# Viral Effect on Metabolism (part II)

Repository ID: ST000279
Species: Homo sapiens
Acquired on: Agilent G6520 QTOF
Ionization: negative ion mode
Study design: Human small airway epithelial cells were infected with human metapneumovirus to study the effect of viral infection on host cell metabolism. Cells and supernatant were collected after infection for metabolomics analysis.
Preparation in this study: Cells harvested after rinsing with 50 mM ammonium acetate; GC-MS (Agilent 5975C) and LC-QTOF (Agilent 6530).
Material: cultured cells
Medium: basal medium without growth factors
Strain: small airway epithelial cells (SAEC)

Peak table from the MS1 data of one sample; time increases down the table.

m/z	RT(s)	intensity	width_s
369.101	2043	1.4e3	17
263.100	2044	1.4e3	16
418.248	2044	1.3e3	60
230.991	2045	3.7e3	157
248.055	2045	1.6e3	4
145.033	2045	1.4e3	41
388.135	2047	1.2e3	41
276.051	2049	1.4e3	44
372.110	2050	1.4e3	35
291.098	2051	1.8e3	12
327.016	2054	2.0e3	73
235.047	2054	1.5e3	26
194.986	2055	1.5e3	51
352.090	2055	1.3e3	12
286.911	2059	1.4e3	32
195.042	2059	1.3e3	14
263.044	2063	2.7e3	22
196.999	2063	1.6e3	25
344.990	2063	1.4e3	19
221.029	2063	1.3e3	18
235.042	2064	1.4e3	6
263.103	2069	1.6e3	23
235.046	2070	1.3e3	16
248.052	2071	2.2e3	21
271.024	2074	2.8e3	43
291.097	2076	1.7e3	7
220.064	2077	2.0e3	13
263.099	2079	1.5e3	8
287.102	2080	1.8e3	42
257.047	2082	1.4e3	85
196.996	2084	1.6e3	13
262.072	2085	1.8e3	13
174.958	2086	1.8e3	35
341.031	2087	1.4e3	7
276.046	2093	1.3e3	8
210.920	2093	1.3e3	10
174.956	2095	1.6e3	6
